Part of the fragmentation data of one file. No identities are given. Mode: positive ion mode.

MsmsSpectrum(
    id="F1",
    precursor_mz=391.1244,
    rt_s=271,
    mz=[97.0289, 149.0245, 163.0390, 352.1164],
    RelativeIntensity=[632, 624, 794, 999]
)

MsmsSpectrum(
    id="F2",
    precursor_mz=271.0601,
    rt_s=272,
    mz=[92.0278, 271.0594],
    RelativeIntensity=[28, 999]
)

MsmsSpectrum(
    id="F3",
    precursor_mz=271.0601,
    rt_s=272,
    mz=[271.0298, 271.0592],
    RelativeIntensity=[40, 999]
)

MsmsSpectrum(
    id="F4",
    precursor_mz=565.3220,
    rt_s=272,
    mz=[302.1378, 529.3002, 547.3111, 565.3220],
    RelativeIntensity=[999, 176, 245, 405]
)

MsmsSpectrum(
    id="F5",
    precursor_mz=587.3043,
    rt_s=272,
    mz=[302.1378, 529.3002, 547.3111, 582.3489, 583.3511, 587.3043],
    RelativeIntensity=[999, 176, 245, 539, 157, 448]
)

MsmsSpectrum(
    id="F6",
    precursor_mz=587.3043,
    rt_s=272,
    mz=[587.3029],
    RelativeIntensity=[999]
)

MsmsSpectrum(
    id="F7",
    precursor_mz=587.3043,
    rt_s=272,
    mz=[587.3018],
    RelativeIntensity=[999]
)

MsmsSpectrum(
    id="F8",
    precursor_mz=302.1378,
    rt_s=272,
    mz=[302.1378],
    RelativeIntensity=[999]
)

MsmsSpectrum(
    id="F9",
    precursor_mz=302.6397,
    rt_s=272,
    mz=[302.1378, 302.6396],
    RelativeIntensity=[999, 305]
)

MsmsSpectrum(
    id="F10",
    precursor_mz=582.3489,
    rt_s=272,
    mz=[302.1378, 529.3002, 547.3111, 582.3489],
    RelativeIntensity=[999, 176, 245, 539]
)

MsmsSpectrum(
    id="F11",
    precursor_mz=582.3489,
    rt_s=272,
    mz=[92.0254],
    RelativeIntensity=[999]
)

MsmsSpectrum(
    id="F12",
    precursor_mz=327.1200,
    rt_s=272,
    mz=[98.9843, 327.1194],
    RelativeIntensity=[366, 999]
)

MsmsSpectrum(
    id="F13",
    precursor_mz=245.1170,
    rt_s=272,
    mz=[162.9733, 167.0128, 171.9930, 176.0088, 177.0063, 178.9457, 182.0227, 191.9776, 195.9487, 199.9879, 204.0002, 208.9803, 219.0101, 219.9726, 221.0057, 223.9436, 227.9826, 236.9753, 240.9875, 241.9908, 242.9830, 245.1172],
    RelativeIntensity=[74, 61, 57, 377, 72, 46, 40, 149, 90, 99, 325, 49, 181, 294, 79, 216, 48, 191, 999, 53, 85, 119]
)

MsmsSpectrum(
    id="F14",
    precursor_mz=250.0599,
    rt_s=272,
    mz=[230.2115, 231.5662, 233.5861, 239.5527, 250.0602],
    RelativeIntensity=[107, 145, 171, 99, 999]
)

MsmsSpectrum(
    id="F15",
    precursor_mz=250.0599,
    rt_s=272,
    mz=[79.0216, 92.0284, 194.9989],
    RelativeIntensity=[677, 999, 360]
)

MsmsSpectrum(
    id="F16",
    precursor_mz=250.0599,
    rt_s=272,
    mz=[79.0216, 92.0277, 180.9841, 195.0002],
    RelativeIntensity=[999, 341, 454, 654]
)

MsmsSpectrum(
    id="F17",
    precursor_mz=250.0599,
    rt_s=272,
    mz=[79.0215, 194.9996],
    RelativeIntensity=[999, 510]
)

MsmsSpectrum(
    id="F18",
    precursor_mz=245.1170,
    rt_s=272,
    mz=[225.1102, 227.1069, 245.1172],
    RelativeIntensity=[48, 114, 999]
)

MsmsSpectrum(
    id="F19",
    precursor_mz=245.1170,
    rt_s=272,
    mz=[56.9654, 84.9600, 88.9527, 102.9703, 120.9806, 157.0109, 162.9734, 166.9951, 173.0964, 180.9839, 184.9775, 185.0052, 189.0542, 198.9944, 199.1115, 204.0002, 227.1066, 245.1173],
    RelativeIntensity=[23, 757, 62, 115, 33, 58, 245, 54, 24, 999, 69, 145, 80, 173, 37, 44, 47, 55]
)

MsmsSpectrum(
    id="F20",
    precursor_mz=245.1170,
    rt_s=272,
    mz=[79.0218, 84.9601, 88.9530, 102.9702, 157.0112, 162.9737, 166.9956, 180.9842, 181.1006, 184.9774, 185.0055, 189.0541, 198.9947, 199.1122, 204.0004, 227.1065, 245.1169],
    RelativeIntensity=[36, 719, 50, 149, 56, 245, 70, 999, 32, 69, 186, 98, 166, 74, 38, 69, 86]
)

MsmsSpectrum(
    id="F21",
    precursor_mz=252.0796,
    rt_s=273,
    mz=[230.2115, 250.0602, 252.0796],
    RelativeIntensity=[107, 999, 430]
)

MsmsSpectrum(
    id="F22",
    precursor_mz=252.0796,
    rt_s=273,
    mz=[79.0216, 98.9754, 116.9857, 176.9893, 194.9996, 199.0538, 199.1121],
    RelativeIntensity=[556, 254, 249, 175, 999, 386, 181]
)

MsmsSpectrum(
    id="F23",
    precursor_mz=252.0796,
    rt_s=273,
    mz=[79.0217, 98.9756, 116.9859, 176.9893, 195.0000, 199.0532, 199.1121],
    RelativeIntensity=[905, 463, 400, 318, 999, 396, 337]
)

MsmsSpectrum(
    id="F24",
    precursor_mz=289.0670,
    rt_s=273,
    mz=[225.1102, 227.1069, 230.2115, 250.0602, 251.0578, 252.0796, 258.0462, 289.0672],
    RelativeIntensity=[32, 77, 107, 999, 62, 430, 139, 679]
)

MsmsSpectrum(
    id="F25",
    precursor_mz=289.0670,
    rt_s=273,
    mz=[79.0216, 98.9754, 176.9894, 190.0477, 194.9997, 199.0527, 199.1119, 220.0478, 227.1062, 250.0595, 255.0029],
    RelativeIntensity=[999, 141, 256, 319, 643, 355, 171, 259, 155, 615, 240]
)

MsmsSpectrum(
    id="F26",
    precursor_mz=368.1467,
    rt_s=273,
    mz=[327.0810, 327.1194],
    RelativeIntensity=[68, 999]
)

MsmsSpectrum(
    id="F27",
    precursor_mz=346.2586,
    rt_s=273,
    mz=[342.2639, 346.2585],
    RelativeIntensity=[306, 999]
)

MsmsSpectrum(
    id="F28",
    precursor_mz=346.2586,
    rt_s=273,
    mz=[60.0450, 346.2584],
    RelativeIntensity=[999, 477]
)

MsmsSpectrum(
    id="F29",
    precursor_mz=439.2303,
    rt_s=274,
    mz=[176.0090, 191.9778, 195.9489, 199.9882, 204.0005, 219.0104, 219.9728, 223.9438, 236.9756, 240.9878, 242.9834, 247.0052, 256.9601, 264.9704, 271.0604, 273.9629, 275.9585, 282.0144, 301.9579, 302.9604, 303.9528, 319.0020],
    RelativeIntensity=[415, 158, 97, 87, 321, 188, 293, 213, 193, 999, 95, 127, 362, 162, 161, 302, 93, 168, 937, 89, 84, 375]
)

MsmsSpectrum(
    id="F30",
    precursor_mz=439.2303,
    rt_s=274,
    mz=[439.2303],
    RelativeIntensity=[999]
)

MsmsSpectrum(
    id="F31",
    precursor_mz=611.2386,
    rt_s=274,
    mz=[130.0651, 152.1071, 293.1642, 459.1285, 611.2386],
    RelativeIntensity=[494, 433, 801, 185, 999]
)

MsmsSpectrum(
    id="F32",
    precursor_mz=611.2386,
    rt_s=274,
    mz=[92.0308, 108.0808, 130.0652, 152.1071, 293.1642, 459.1284, 611.2395],
    RelativeIntensity=[187, 192, 388, 381, 552, 200, 999]
)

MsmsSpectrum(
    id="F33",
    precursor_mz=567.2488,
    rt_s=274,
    mz=[110.0962, 144.0804, 163.0385, 415.2018, 567.2493],
    RelativeIntensity=[999, 109, 154, 150, 825]
)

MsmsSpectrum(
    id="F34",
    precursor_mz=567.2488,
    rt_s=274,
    mz=[92.0262, 110.0965, 163.0385, 567.2502],
    RelativeIntensity=[260, 867, 184, 999]
)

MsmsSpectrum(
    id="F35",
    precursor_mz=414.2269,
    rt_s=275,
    mz=[244.0886, 267.0861, 414.2269],
    RelativeIntensity=[344, 221, 999]
)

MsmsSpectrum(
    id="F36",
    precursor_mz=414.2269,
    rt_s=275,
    mz=[70.0656, 314.1745, 414.2266],
    RelativeIntensity=[999, 90, 652]
)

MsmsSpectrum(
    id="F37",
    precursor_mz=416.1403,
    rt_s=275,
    mz=[267.0861, 363.0921, 402.0996, 414.2269, 416.1404],
    RelativeIntensity=[196, 105, 154, 886, 999]
)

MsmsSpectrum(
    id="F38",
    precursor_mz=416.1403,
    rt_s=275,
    mz=[70.0656, 85.0287, 92.0300, 133.0644, 161.0594, 167.0704, 267.0534, 326.1108, 416.1418],
    RelativeIntensity=[379, 442, 511, 554, 999, 650, 487, 505, 781]
)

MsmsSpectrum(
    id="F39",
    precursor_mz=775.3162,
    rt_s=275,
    mz=[267.0861, 402.0996, 414.2269, 415.2302, 416.1404, 417.1422, 424.1255, 455.1469, 463.1342, 470.2856, 477.1387, 478.1419, 479.1443, 482.2385, 613.2638, 614.2668, 687.2316, 765.1285, 766.1321, 775.3162],
    RelativeIntensity=[31, 24, 139, 41, 157, 20, 40, 110, 32, 32, 999, 255, 53, 23, 191, 63, 22, 120, 56, 309]
)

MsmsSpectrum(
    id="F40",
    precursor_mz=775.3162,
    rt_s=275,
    mz=[105.0698, 161.0591, 167.0701, 181.0856, 193.0854, 211.0969, 223.0958],
    RelativeIntensity=[44, 118, 999, 403, 172, 122, 104]
)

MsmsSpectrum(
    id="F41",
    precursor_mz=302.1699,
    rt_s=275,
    mz=[170.0887, 190.6020, 302.1702],
    RelativeIntensity=[431, 308, 999]
)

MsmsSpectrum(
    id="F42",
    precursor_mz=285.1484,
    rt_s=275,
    mz=[232.0580, 234.0783, 240.0656, 241.0639, 242.0645, 273.0854, 285.1484],
    RelativeIntensity=[187, 593, 108, 145, 139, 124, 999]
)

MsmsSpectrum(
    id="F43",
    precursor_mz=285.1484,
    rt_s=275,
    mz=[187.0758, 285.1485],
    RelativeIntensity=[74, 999]
)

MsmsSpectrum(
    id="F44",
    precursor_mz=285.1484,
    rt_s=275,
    mz=[285.1483],
    RelativeIntensity=[999]
)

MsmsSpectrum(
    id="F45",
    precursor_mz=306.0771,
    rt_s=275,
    mz=[92.0252, 149.0601],
    RelativeIntensity=[743, 999]
)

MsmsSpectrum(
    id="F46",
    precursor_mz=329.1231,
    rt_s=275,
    mz=[167.0702, 329.1232],
    RelativeIntensity=[430, 999]
)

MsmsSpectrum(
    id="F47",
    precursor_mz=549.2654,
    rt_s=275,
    mz=[279.0392, 510.2587],
    RelativeIntensity=[999, 950]
)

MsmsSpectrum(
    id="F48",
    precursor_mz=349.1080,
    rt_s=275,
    mz=[176.0083, 191.9771, 195.9482, 199.9874, 203.9997, 219.0096, 219.9720, 221.0051, 223.9430, 236.9747, 240.9869, 242.9824, 245.0261, 247.0043, 256.9592, 264.9694, 273.9619, 275.9576, 282.0134, 301.9568, 302.9592, 319.0008],
    RelativeIntensity=[432, 171, 89, 93, 325, 192, 317, 89, 210, 203, 999, 93, 90, 130, 356, 165, 302, 87, 175, 997, 93, 373]
)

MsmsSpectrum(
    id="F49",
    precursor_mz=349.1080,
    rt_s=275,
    mz=[92.0240, 92.0302, 349.1082],
    RelativeIntensity=[311, 999, 227]
)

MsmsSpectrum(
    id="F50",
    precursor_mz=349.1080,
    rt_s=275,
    mz=[349.1077],
    RelativeIntensity=[999]
)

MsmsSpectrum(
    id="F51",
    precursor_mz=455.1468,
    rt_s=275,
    mz=[363.0921, 402.0996, 416.1404, 417.1422, 424.1255, 425.1279, 455.1469],
    RelativeIntensity=[105, 154, 999, 128, 254, 118, 699]
)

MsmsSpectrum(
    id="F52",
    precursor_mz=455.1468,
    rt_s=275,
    mz=[92.0269, 161.0597, 167.0699, 267.0536, 416.1415],
    RelativeIntensity=[857, 900, 602, 349, 999]
)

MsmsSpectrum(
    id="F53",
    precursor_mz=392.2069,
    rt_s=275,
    mz=[232.0580, 234.0783, 273.0854, 285.1484, 286.1515, 310.0727, 311.0701, 329.0978, 358.2381, 364.1756, 365.1786, 366.1220, 369.1311, 370.1347, 371.1381, 392.2069],
    RelativeIntensity=[42, 132, 28, 223, 41, 133, 23, 40, 58, 581, 116, 43, 999, 215, 26, 187]
)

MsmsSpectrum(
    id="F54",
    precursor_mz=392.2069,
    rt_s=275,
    mz=[285.1489, 329.1377, 392.2070],
    RelativeIntensity=[999, 955, 308]
)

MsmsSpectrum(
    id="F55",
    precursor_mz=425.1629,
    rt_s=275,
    mz=[232.0580, 234.0783, 310.0727, 311.0701, 347.1493, 348.1527, 419.1206, 425.1630],
    RelativeIntensity=[37, 118, 119, 21, 296, 61, 20, 999]
)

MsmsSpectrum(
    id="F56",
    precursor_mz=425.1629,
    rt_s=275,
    mz=[92.0251, 133.1014, 285.1490, 329.1381],
    RelativeIntensity=[98, 221, 999, 721]
)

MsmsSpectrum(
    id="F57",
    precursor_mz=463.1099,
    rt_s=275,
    mz=[232.0580, 234.0783, 285.1484, 286.1515, 310.0727, 329.0978, 347.1493, 348.1527, 358.2381, 364.1756, 365.1786, 366.1220, 369.1311, 370.1347, 392.2069, 405.1298, 425.1630, 426.1664, 427.1621, 434.0839, 435.0918, 463.1100],
    RelativeIntensity=[37, 118, 200, 37, 119, 35, 296, 61, 52, 519, 104, 38, 894, 192, 168, 89, 999, 242, 52, 48, 58, 188]
)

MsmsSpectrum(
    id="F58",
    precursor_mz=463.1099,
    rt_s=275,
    mz=[341.1071, 359.1172, 377.1263, 419.1205],
    RelativeIntensity=[188, 999, 405, 463]
)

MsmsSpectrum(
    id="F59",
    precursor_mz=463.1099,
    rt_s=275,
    mz=[92.0250, 92.0312, 341.1047, 359.1169, 377.1278, 419.1195],
    RelativeIntensity=[212, 186, 225, 999, 493, 664]
)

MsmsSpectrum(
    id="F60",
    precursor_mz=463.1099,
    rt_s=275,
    mz=[301.0705, 341.1067, 359.1164, 377.1266, 419.1203],
    RelativeIntensity=[586, 311, 999, 467, 647]
)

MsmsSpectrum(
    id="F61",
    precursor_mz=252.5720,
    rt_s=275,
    mz=[232.0580, 234.0783, 240.0656, 241.0639, 242.0645],
    RelativeIntensity=[315, 999, 182, 245, 234]
)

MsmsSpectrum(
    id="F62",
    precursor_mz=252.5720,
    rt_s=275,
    mz=[79.0217, 189.0670, 192.9624, 198.0728, 201.0585, 210.0637, 219.0689],
    RelativeIntensity=[377, 318, 68, 85, 86, 453, 999]
)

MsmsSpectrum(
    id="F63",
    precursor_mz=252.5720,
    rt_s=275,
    mz=[79.0218, 189.0674, 201.0588, 210.0635, 219.0690],
    RelativeIntensity=[330, 210, 91, 299, 999]
)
